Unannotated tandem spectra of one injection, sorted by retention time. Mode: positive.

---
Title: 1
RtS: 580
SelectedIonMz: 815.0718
x: [302.7076, 305.8693, 811.3145, 811.5408, 811.6343, 812.0676, 812.3215, 812.5595, 813.0477, 815.0695]
relInt: [13, 15, 30, 26, 24, 21, 22, 27, 20, 100]

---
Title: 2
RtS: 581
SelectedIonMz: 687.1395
x: [115.0759, 641.5933, 683.4814, 683.9833, 684.4553, 684.9753, 685.2045, 685.4551, 685.5206, 687.1328]
relInt: [14, 13, 52, 68, 64, 23, 13, 48, 22, 100]

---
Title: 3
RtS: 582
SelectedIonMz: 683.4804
x: [267.1783, 642.9149, 663.4439, 680.5103, 680.9622, 681.0908, 681.4614, 681.5690, 681.9600, 683.4759]
relInt: [29, 30, 30, 83, 34, 37, 100, 45, 34, 77]

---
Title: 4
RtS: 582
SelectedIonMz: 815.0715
x: [99.0799, 273.1870, 500.6630, 728.4826, 811.3015, 811.8293, 812.0474, 812.5529, 813.4995, 815.0649]
relInt: [16, 15, 15, 24, 32, 15, 21, 20, 16, 100]

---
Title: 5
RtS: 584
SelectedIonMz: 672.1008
x: [117.0897, 185.1159, 215.1435, 273.1930, 291.2014, 668.4781, 668.6199, 669.9562, 670.4590, 672.1019]
relInt: [75, 100, 69, 67, 55, 82, 55, 86, 93, 90]

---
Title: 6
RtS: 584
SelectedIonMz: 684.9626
x: [241.1799, 267.1776, 283.2652, 309.2743, 340.2162, 583.3865, 642.1731, 679.8632, 681.4979, 682.4935]
relInt: [61, 68, 71, 100, 64, 61, 61, 70, 98, 87]

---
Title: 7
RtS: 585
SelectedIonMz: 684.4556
x: [123.0427, 309.2793, 554.3696, 583.3847, 610.1448, 680.9960, 681.4655, 681.7256, 682.0102, 684.4628]
relInt: [76, 64, 49, 61, 80, 59, 100, 53, 51, 99]

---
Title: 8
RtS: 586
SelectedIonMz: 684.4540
x: [89.0597, 203.0934, 680.7201, 680.9805, 681.4603, 681.5067, 681.9479, 682.1095, 682.4686, 684.4557]
relInt: [25, 21, 32, 42, 64, 52, 48, 23, 54, 100]

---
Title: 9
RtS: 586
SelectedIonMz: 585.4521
x: [99.1126, 250.8605, 251.0284, 429.7029, 436.2220, 476.0001, 505.3153, 565.8757, 583.3159, 585.4486]
relInt: [3, 5, 3, 4, 3, 4, 3, 3, 5, 100]

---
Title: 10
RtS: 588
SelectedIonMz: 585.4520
x: [123.0375, 190.9096, 333.1310, 402.3871, 416.8866, 452.9562, 490.0378, 540.3821, 583.3652, 585.4479]
relInt: [5, 5, 4, 5, 4, 4, 4, 4, 5, 100]

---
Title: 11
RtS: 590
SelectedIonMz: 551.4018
x: [123.0395, 195.0684, 271.2147, 307.1463, 307.1782, 489.3295, 493.2033, 546.0755, 549.0331, 551.3990]
relInt: [6, 6, 8, 6, 6, 6, 6, 6, 6, 100]

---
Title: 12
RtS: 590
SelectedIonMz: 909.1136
x: [188.0681, 436.2827, 826.5416, 827.0660, 905.2803, 905.5766, 906.1001, 906.5996, 907.5960, 909.1010]
relInt: [12, 11, 12, 14, 18, 14, 45, 40, 16, 100]

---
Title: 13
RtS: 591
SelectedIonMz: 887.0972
x: [308.2657, 309.2744, 690.9726, 805.5356, 883.5887, 884.0969, 884.5872, 884.9460, 885.1161, 887.0945]
relInt: [10, 9, 11, 11, 66, 33, 38, 12, 19, 100]

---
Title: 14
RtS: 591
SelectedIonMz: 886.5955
x: [283.2639, 758.9694, 803.0239, 804.5269, 827.5482, 883.5807, 883.8051, 884.0918, 884.5872, 886.5908]
relInt: [15, 15, 11, 22, 20, 64, 12, 68, 24, 100]

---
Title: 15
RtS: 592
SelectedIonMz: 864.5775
x: [594.2180, 825.5637, 860.5813, 861.5694, 861.6499, 862.0751, 862.5647, 862.6320, 863.0730, 864.5881]
relInt: [10, 16, 13, 100, 12, 78, 29, 10, 35, 68]

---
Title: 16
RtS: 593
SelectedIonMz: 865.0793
x: [284.2685, 699.4648, 780.5212, 861.2469, 861.5750, 862.0740, 862.5776, 863.0807, 863.5466, 865.0781]
relInt: [11, 12, 12, 11, 83, 100, 64, 29, 29, 81]

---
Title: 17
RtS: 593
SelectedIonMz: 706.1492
x: [200.1201, 330.2207, 449.8021, 525.3975, 553.3604, 702.5362, 703.4994, 704.4868, 704.5228, 706.1476]
relInt: [13, 13, 13, 12, 19, 14, 43, 23, 16, 100]

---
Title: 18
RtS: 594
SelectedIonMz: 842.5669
x: [117.1007, 283.2682, 781.5358, 796.7296, 838.2368, 838.5690, 839.5607, 840.0622, 840.5640, 842.5546]
relInt: [14, 14, 15, 12, 20, 19, 50, 100, 60, 63]

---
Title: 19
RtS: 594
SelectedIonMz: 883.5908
x: [309.2787, 804.5353, 879.6108, 880.6072, 880.6840, 880.9571, 881.1077, 881.2731, 881.5524, 883.5798]
relInt: [19, 16, 18, 38, 18, 28, 30, 31, 21, 100]

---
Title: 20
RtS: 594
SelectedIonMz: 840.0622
x: [283.2630, 309.2736, 445.2849, 836.4773, 837.0678, 837.2516, 837.5670, 837.7814, 837.9041, 840.0596]
relInt: [29, 26, 17, 18, 23, 39, 59, 19, 17, 100]

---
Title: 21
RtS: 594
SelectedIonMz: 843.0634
x: [283.2582, 284.2704, 756.5079, 839.0591, 839.5602, 840.0583, 840.5547, 840.9225, 841.0827, 843.0658]
relInt: [9, 6, 7, 7, 100, 72, 43, 13, 9, 59]

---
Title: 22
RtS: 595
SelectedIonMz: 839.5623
x: [309.2731, 523.2891, 729.5289, 836.0600, 836.8996, 837.0658, 837.2300, 837.5581, 838.0457, 839.5594]
relInt: [14, 10, 10, 9, 13, 15, 22, 12, 12, 100]

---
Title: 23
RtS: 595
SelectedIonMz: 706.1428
x: [175.1305, 248.1594, 351.9186, 676.4772, 702.4880, 702.9987, 703.4827, 703.9772, 704.4716, 706.1440]
relInt: [22, 17, 14, 14, 30, 27, 35, 29, 24, 100]

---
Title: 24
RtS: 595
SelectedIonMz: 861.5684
x: [283.2635, 309.2760, 310.2790, 370.2115, 769.5164, 825.5641, 857.2634, 857.5756, 858.5475, 861.5677]
relInt: [11, 9, 17, 9, 9, 9, 12, 13, 13, 100]

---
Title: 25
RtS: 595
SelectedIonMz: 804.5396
x: [247.8243, 310.2784, 471.8853, 767.5202, 801.0383, 801.5461, 802.0585, 802.2143, 802.5363, 804.5444]
relInt: [20, 17, 16, 16, 35, 28, 32, 22, 40, 100]

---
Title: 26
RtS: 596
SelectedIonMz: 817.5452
x: [175.1344, 283.2614, 363.9154, 496.3272, 738.4993, 813.5333, 814.5478, 815.0402, 816.0256, 817.5492]
relInt: [10, 11, 9, 9, 10, 20, 11, 14, 11, 100]

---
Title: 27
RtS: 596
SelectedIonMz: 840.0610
x: [217.1066, 309.2801, 310.2879, 453.7637, 718.1229, 761.0174, 837.0637, 837.5651, 838.0771, 840.0667]
relInt: [14, 28, 14, 12, 12, 12, 14, 23, 21, 100]

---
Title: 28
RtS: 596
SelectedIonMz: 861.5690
x: [309.2800, 353.9788, 670.9926, 804.5392, 826.5627, 840.8005, 857.9235, 858.5824, 859.6257, 861.5714]
relInt: [14, 10, 10, 12, 10, 10, 12, 13, 11, 100]

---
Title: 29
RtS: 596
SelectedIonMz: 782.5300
x: [101.0976, 133.0839, 196.0747, 308.2055, 365.2529, 738.7486, 779.2051, 780.5040, 780.5475, 782.5344]
relInt: [7, 7, 8, 8, 7, 12, 9, 14, 10, 100]

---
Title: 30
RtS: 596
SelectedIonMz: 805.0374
x: [144.0835, 214.1406, 415.2738, 596.8588, 801.4955, 801.5628, 802.0375, 802.5211, 803.0203, 805.0365]
relInt: [14, 13, 12, 11, 15, 29, 14, 18, 16, 100]

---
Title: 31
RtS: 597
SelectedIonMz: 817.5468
x: [115.0765, 175.1320, 283.2574, 813.5496, 814.0439, 814.5731, 815.0723, 815.5469, 815.6302, 817.5464]
relInt: [6, 6, 7, 9, 9, 10, 8, 11, 8, 100]

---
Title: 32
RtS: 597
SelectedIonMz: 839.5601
x: [283.2630, 309.2834, 310.2878, 761.0059, 805.0359, 837.2514, 837.5420, 837.6073, 837.9326, 839.5599]
relInt: [18, 22, 10, 9, 10, 14, 12, 14, 24, 100]

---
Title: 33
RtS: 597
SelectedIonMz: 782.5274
x: [97.0625, 325.1991, 505.3347, 750.5155, 753.2372, 767.7768, 775.5342, 779.5266, 780.5477, 782.5297]
relInt: [6, 7, 8, 8, 6, 6, 8, 9, 11, 100]

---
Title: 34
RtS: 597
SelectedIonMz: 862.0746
x: [310.2833, 343.2559, 719.6754, 774.5229, 778.5217, 784.0256, 827.0612, 858.5884, 860.5691, 862.0702]
relInt: [17, 16, 13, 15, 13, 13, 14, 16, 23, 100]

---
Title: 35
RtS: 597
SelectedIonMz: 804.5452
x: [176.1323, 197.1392, 283.2661, 309.2741, 787.0230, 800.5558, 801.5291, 802.5195, 803.0388, 804.5385]
relInt: [10, 11, 13, 12, 12, 17, 16, 13, 19, 100]

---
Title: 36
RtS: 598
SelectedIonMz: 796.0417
x: [283.2594, 309.2770, 310.2808, 792.0328, 792.1948, 792.5292, 793.1539, 793.3220, 793.5499, 796.0357]
relInt: [9, 13, 11, 7, 8, 13, 9, 10, 10, 100]

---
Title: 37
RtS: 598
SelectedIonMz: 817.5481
x: [175.1333, 583.3878, 737.0008, 760.5085, 782.5259, 814.0498, 815.0554, 815.5305, 816.0013, 817.5463]
relInt: [9, 11, 12, 10, 14, 11, 13, 22, 14, 100]

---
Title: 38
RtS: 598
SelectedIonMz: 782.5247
x: [309.2836, 360.2677, 467.2976, 612.4225, 738.5160, 738.9905, 779.5332, 780.5084, 781.0045, 782.5257]
relInt: [13, 9, 10, 10, 11, 13, 26, 15, 26, 100]

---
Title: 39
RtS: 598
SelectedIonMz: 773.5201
x: [233.1763, 283.2620, 310.2787, 769.5214, 770.0297, 770.5445, 770.9970, 771.3328, 771.5403, 773.5177]
relInt: [20, 23, 19, 23, 33, 29, 24, 18, 17, 100]

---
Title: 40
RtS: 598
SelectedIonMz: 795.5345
x: [283.2633, 293.1845, 309.2827, 760.5174, 761.0255, 791.5214, 792.0394, 792.5402, 793.5714, 795.5374]
relInt: [6, 7, 6, 9, 5, 6, 7, 8, 6, 100]

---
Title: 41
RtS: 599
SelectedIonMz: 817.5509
x: [181.0811, 247.8319, 305.8602, 309.2774, 738.4968, 814.5485, 815.0611, 815.3178, 815.5725, 817.5462]
relInt: [7, 9, 8, 12, 7, 6, 12, 6, 10, 100]

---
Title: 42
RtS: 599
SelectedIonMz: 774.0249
x: [166.1297, 283.2602, 309.2893, 681.8199, 695.4226, 770.0121, 770.5126, 771.0030, 772.5102, 774.0182]
relInt: [6, 8, 18, 6, 8, 13, 7, 7, 13, 100]

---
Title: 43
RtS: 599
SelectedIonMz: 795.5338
x: [157.0569, 227.0307, 309.2807, 479.3551, 513.6699, 783.0543, 792.6323, 793.0358, 793.5634, 795.5355]
relInt: [5, 5, 11, 6, 5, 5, 5, 7, 6, 100]

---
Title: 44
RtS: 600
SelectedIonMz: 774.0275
x: [175.1326, 186.1192, 229.0202, 261.1340, 309.2762, 670.4681, 738.8159, 770.5278, 771.0352, 774.0206]
relInt: [14, 12, 9, 10, 20, 11, 9, 14, 14, 100]

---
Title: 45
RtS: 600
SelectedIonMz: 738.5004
x: [261.1289, 395.0258, 624.3759, 734.5005, 734.9971, 735.7408, 736.4850, 736.6037, 736.9939, 738.5006]
relInt: [8, 9, 7, 8, 8, 7, 16, 8, 7, 100]

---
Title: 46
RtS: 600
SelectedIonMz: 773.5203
x: [117.0879, 309.2317, 309.2791, 496.3513, 738.4889, 770.0330, 770.5444, 771.0284, 771.5727, 773.5231]
relInt: [8, 5, 6, 6, 6, 13, 7, 6, 7, 100]

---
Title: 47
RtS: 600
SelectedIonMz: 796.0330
x: [283.2656, 308.1138, 309.2849, 760.5025, 778.8137, 792.5229, 793.0571, 793.5731, 794.0326, 796.0370]
relInt: [7, 6, 10, 6, 6, 12, 10, 8, 9, 100]

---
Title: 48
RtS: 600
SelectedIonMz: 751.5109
x: [87.0505, 283.2592, 284.2658, 309.2753, 747.5037, 748.0049, 748.5104, 749.0202, 749.4853, 751.5079]
relInt: [8, 6, 10, 16, 15, 17, 7, 7, 7, 100]

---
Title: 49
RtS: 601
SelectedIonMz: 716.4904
x: [230.1483, 283.1900, 309.2779, 679.5486, 712.4739, 713.9849, 714.0438, 714.4833, 714.9766, 716.4837]
relInt: [7, 7, 10, 12, 12, 7, 9, 18, 8, 100]

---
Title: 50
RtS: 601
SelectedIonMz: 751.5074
x: [309.2807, 685.4350, 706.7449, 717.4911, 717.6129, 749.0178, 749.5000, 749.8268, 749.8660, 751.5085]
relInt: [24, 7, 6, 7, 6, 7, 14, 11, 7, 100]

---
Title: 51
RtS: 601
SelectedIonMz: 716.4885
x: [117.0912, 304.7124, 309.2779, 336.9743, 371.7450, 526.8840, 713.0116, 713.8198, 714.4905, 716.4883]
relInt: [10, 11, 10, 7, 6, 7, 9, 10, 13, 100]

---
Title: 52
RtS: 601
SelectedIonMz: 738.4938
x: [194.0945, 309.2703, 662.4537, 695.7099, 707.7673, 735.3050, 735.5155, 736.4860, 736.5625, 738.5017]
relInt: [6, 9, 8, 7, 7, 9, 15, 11, 8, 100]

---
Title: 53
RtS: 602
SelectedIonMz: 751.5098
x: [175.1346, 206.1383, 309.2773, 664.4617, 685.4424, 725.4944, 747.5102, 747.9993, 749.5121, 751.5110]
relInt: [5, 5, 7, 4, 9, 5, 5, 8, 14, 100]

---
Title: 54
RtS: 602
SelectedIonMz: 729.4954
x: [157.1252, 685.4373, 686.4391, 686.9555, 687.4420, 688.4264, 694.4669, 726.1917, 727.4643, 729.4937]
relInt: [1, 100, 58, 1, 15, 2, 1, 1, 2, 15]

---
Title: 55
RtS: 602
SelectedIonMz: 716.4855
x: [229.2216, 284.2682, 309.2754, 439.1987, 659.0001, 695.7270, 712.5126, 714.0004, 714.7988, 716.4822]
relInt: [9, 9, 10, 16, 10, 10, 14, 12, 12, 100]

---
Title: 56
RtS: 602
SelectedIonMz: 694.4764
x: [108.0852, 117.0917, 175.1334, 186.1215, 309.2859, 682.4633, 690.9879, 691.4846, 692.9623, 694.4736]
relInt: [21, 14, 12, 19, 13, 13, 17, 19, 19, 100]

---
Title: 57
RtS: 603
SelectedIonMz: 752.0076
x: [87.0541, 663.4630, 748.5222, 748.8421, 749.0213, 749.5267, 749.8468, 750.1845, 750.5031, 752.0103]
relInt: [16, 5, 5, 5, 8, 8, 12, 6, 14, 100]

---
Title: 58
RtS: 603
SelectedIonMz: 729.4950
x: [283.2590, 309.2836, 685.4345, 686.3464, 686.4374, 687.4418, 688.4547, 725.9936, 726.4843, 729.5002]
relInt: [3, 3, 100, 2, 54, 14, 3, 2, 3, 19]

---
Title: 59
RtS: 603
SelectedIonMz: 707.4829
x: [495.2626, 551.3284, 552.3150, 663.4492, 703.4933, 703.9895, 705.1615, 705.4897, 705.8011, 707.4802]
relInt: [14, 15, 14, 18, 18, 22, 12, 20, 21, 100]

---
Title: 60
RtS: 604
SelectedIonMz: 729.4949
x: [309.2833, 685.4362, 686.4384, 687.4387, 688.4510, 725.4931, 725.8254, 726.1661, 726.4986, 729.4944]
relInt: [3, 100, 61, 12, 3, 2, 2, 2, 3, 26]

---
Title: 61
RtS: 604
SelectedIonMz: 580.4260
x: [155.0607, 186.1247, 214.0334, 223.1327, 282.2802, 441.0267, 468.2700, 568.0637, 571.6237, 580.4227]
relInt: [3, 4, 3, 3, 3, 3, 3, 3, 4, 100]

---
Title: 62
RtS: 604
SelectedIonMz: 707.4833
x: [495.2650, 551.3242, 663.4623, 703.9889, 704.4886, 704.9935, 705.3113, 705.4991, 705.8030, 707.4834]
relInt: [16, 10, 19, 11, 8, 12, 9, 21, 9, 100]

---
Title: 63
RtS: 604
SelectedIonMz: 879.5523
x: [217.1045, 218.1057, 795.5314, 796.0327, 796.4117, 796.5285, 799.0467, 875.9227, 877.2224, 877.5953]
relInt: [100, 13, 6, 8, 3, 8, 3, 6, 3, 5]

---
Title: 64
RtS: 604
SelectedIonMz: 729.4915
x: [685.4374, 686.4401, 687.4473, 688.4512, 725.4916, 725.8320, 726.1722, 726.5062, 727.0189, 729.4960]
relInt: [100, 43, 12, 3, 4, 4, 2, 2, 3, 38]

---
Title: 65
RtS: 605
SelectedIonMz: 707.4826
x: [283.2583, 309.2745, 327.0761, 383.1413, 495.2704, 551.3347, 663.4550, 704.4954, 704.8325, 707.4826]
relInt: [8, 11, 8, 9, 8, 12, 7, 22, 7, 100]

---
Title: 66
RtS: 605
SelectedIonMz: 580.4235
x: [81.0266, 190.9071, 217.0986, 271.1298, 332.9804, 355.1058, 569.9383, 574.2451, 578.4523, 580.4224]
relInt: [3, 3, 3, 4, 4, 3, 3, 4, 5, 100]

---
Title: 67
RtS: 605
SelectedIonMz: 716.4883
x: [197.0102, 228.1440, 257.8383, 293.1910, 309.2772, 380.2381, 439.2049, 685.4598, 714.5329, 716.4844]
relInt: [6, 7, 7, 7, 9, 7, 7, 7, 8, 100]

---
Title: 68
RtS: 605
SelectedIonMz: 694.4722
x: [190.9179, 233.1715, 248.9026, 524.8474, 641.4392, 691.4792, 691.9851, 692.4419, 692.6450, 694.4735]
relInt: [9, 9, 8, 12, 8, 10, 12, 13, 10, 100]

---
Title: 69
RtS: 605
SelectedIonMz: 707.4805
x: [302.1962, 309.2779, 439.2019, 495.2624, 607.3903, 663.4553, 704.4849, 705.4814, 705.5136, 707.4832]
relInt: [6, 9, 7, 8, 7, 10, 6, 7, 7, 100]

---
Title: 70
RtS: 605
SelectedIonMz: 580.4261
x: [82.0366, 239.0934, 240.9432, 268.0783, 271.1417, 379.0668, 412.0050, 575.6258, 576.1122, 580.4233]
relInt: [4, 3, 3, 3, 3, 3, 3, 3, 3, 100]

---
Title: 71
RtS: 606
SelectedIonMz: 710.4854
x: [607.3857, 706.8138, 706.9722, 707.1613, 707.4828, 707.8382, 707.9838, 708.4864, 708.9799, 710.4899]
relInt: [13, 37, 17, 27, 100, 13, 82, 63, 26, 73]

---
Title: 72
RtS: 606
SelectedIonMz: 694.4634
x: [87.0443, 169.0154, 175.1317, 180.0224, 318.2291, 670.4672, 677.6513, 686.6096, 686.7925, 691.7151]
relInt: [55, 55, 87, 60, 68, 62, 60, 100, 62, 70]

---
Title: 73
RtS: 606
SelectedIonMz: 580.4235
x: [135.0022, 255.1334, 281.1074, 306.0105, 331.9536, 377.1981, 433.2222, 559.0195, 577.8783, 580.4236]
relInt: [2, 2, 2, 2, 2, 3, 2, 2, 2, 100]

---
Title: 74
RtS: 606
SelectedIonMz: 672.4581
x: [195.8084, 251.1260, 267.0716, 295.0539, 309.2755, 310.2816, 661.4797, 669.9700, 670.4218, 672.4615]
relInt: [10, 15, 11, 12, 23, 11, 14, 20, 11, 100]

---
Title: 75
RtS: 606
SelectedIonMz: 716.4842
x: [244.1641, 309.2751, 310.2705, 389.2444, 495.8210, 713.4939, 713.7263, 714.0045, 714.1663, 716.4835]
relInt: [10, 16, 10, 9, 11, 12, 9, 12, 15, 100]

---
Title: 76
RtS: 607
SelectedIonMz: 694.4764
x: [159.1127, 185.0899, 277.1238, 441.0766, 511.3322, 522.0502, 523.3320, 609.6706, 692.4540, 694.4747]
relInt: [6, 5, 5, 8, 6, 8, 5, 6, 11, 100]

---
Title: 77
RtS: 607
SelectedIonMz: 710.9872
x: [117.0897, 439.2024, 495.2585, 707.1544, 707.4880, 707.9841, 708.4829, 708.9901, 709.0466, 710.9908]
relInt: [5, 5, 8, 7, 78, 100, 56, 26, 5, 37]

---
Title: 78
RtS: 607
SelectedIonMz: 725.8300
x: [309.2638, 439.2080, 495.2737, 607.3929, 663.4623, 685.4355, 686.4401, 687.4497, 723.4898, 725.8320]
relInt: [4, 6, 10, 12, 12, 100, 47, 9, 5, 13]

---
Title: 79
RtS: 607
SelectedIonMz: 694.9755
x: [186.1231, 309.2836, 310.2906, 337.2368, 339.2837, 527.1657, 691.4996, 691.9501, 692.4847, 694.9758]
relInt: [19, 16, 12, 11, 9, 9, 13, 15, 12, 100]

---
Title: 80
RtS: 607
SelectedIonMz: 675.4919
x: [439.1948, 525.3567, 576.8964, 646.4724, 672.4612, 672.9614, 673.4674, 673.7079, 673.9695, 675.4834]
relInt: [11, 9, 9, 13, 100, 64, 59, 17, 28, 29]

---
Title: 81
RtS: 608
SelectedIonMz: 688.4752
x: [178.9111, 309.2894, 455.1442, 479.1015, 684.8004, 685.4387, 685.9713, 686.4380, 686.9644, 688.4753]
relInt: [2, 2, 2, 3, 2, 100, 34, 59, 7, 18]

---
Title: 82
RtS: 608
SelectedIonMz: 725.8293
x: [495.2821, 551.3303, 685.3796, 685.4372, 686.4433, 687.4393, 694.9775, 722.5126, 723.5100, 725.8270]
relInt: [7, 12, 7, 100, 54, 12, 8, 7, 9, 40]

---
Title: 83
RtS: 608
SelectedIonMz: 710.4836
x: [679.8141, 706.4865, 706.8131, 706.9628, 707.1456, 707.4831, 707.9826, 708.4779, 708.9796, 710.4916]
relInt: [3, 9, 8, 5, 6, 100, 67, 42, 19, 21]

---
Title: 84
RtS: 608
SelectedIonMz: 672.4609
x: [101.0891, 123.0364, 175.1321, 209.1173, 290.1279, 381.2422, 546.3637, 669.9619, 670.9465, 672.4620]
relInt: [9, 9, 8, 9, 11, 9, 9, 10, 14, 100]

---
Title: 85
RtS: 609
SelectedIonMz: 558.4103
x: [85.0618, 118.0956, 217.1174, 371.1197, 400.3293, 413.9920, 475.1979, 555.4127, 555.8867, 558.4107]
relInt: [9, 11, 14, 9, 10, 11, 10, 9, 10, 100]

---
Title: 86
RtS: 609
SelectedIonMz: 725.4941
x: [448.2932, 551.3297, 663.4521, 685.4406, 686.4509, 694.4605, 721.4903, 722.5094, 723.4659, 725.5010]
relInt: [10, 12, 12, 88, 29, 10, 8, 15, 8, 100]

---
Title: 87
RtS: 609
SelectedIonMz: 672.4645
x: [135.1205, 153.0678, 217.1098, 235.1874, 250.1510, 309.2834, 598.7283, 670.4593, 670.7006, 672.4578]
relInt: [14, 13, 16, 13, 18, 25, 13, 32, 13, 100]

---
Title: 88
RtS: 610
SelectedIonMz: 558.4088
x: [211.0826, 217.1944, 235.0934, 237.1095, 315.1465, 459.9697, 502.2412, 555.3567, 556.2922, 558.4061]
relInt: [9, 12, 10, 12, 9, 9, 9, 9, 13, 100]

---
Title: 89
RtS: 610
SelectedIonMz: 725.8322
x: [267.1759, 663.4705, 685.4363, 686.4385, 722.5101, 723.9008, 723.9916, 724.1481, 724.2573, 725.8289]
relInt: [14, 10, 75, 53, 17, 9, 39, 14, 13, 100]

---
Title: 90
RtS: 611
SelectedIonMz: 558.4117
x: [81.0237, 125.1333, 206.8995, 326.2003, 397.0281, 437.0639, 503.8091, 552.2586, 555.8594, 558.4094]
relInt: [5, 4, 5, 3, 4, 5, 5, 4, 6, 100]

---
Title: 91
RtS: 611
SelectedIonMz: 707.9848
x: [141.1659, 284.2722, 337.2186, 367.1985, 571.0479, 656.4528, 705.0070, 705.5013, 706.1579, 707.9816]
relInt: [5, 6, 6, 6, 6, 6, 10, 8, 31, 100]

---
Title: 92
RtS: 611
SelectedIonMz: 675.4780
x: [293.1565, 460.2052, 653.4529, 671.4834, 672.4527, 672.9590, 673.4631, 673.7003, 673.9567, 675.4807]
relInt: [15, 16, 14, 13, 68, 67, 60, 33, 64, 100]

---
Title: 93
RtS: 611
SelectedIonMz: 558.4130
x: [101.0708, 183.2065, 223.0592, 277.2280, 395.2414, 527.2606, 532.2624, 533.9436, 555.8453, 558.4137]
relInt: [5, 4, 4, 4, 4, 5, 6, 5, 4, 100]

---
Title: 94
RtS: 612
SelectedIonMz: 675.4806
x: [467.8152, 581.5030, 641.9319, 672.4568, 672.8092, 672.9681, 673.4588, 673.7075, 673.9503, 675.4846]
relInt: [15, 15, 18, 71, 14, 100, 56, 28, 23, 94]

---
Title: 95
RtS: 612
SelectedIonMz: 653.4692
x: [117.0911, 253.1392, 271.1687, 273.1900, 416.3115, 650.4554, 650.9496, 651.4473, 651.9684, 653.4758]
relInt: [11, 10, 10, 12, 12, 43, 59, 36, 21, 100]

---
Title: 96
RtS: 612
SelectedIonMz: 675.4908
x: [448.3020, 525.3477, 590.3907, 672.4606, 672.9573, 673.4625, 673.5251, 673.7102, 673.7713, 675.4821]
relInt: [11, 11, 11, 52, 25, 50, 14, 36, 12, 100]

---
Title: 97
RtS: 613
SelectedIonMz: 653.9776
x: [169.1960, 327.8726, 339.1558, 496.8305, 650.4529, 650.9547, 651.4565, 651.7694, 652.4482, 653.9684]
relInt: [13, 15, 13, 17, 37, 62, 34, 16, 20, 100]

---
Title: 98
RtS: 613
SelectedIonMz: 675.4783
x: [311.6984, 423.0343, 671.9521, 672.4576, 672.7965, 672.9647, 673.0039, 673.4636, 673.9481, 675.4814]
relInt: [11, 12, 17, 57, 13, 53, 18, 44, 12, 100]

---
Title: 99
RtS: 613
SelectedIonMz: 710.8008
x: [117.0926, 264.1780, 295.8622, 338.2130, 609.7336, 707.4799, 707.9802, 708.4821, 708.9722, 710.7930]
relInt: [7, 9, 6, 6, 5, 100, 55, 39, 11, 18]

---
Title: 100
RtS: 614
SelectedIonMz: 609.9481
x: [123.0787, 147.1175, 206.1317, 215.0850, 233.0878, 481.3812, 606.4188, 606.9309, 608.4313, 609.9500]
relInt: [12, 10, 13, 12, 10, 11, 13, 11, 73, 100]
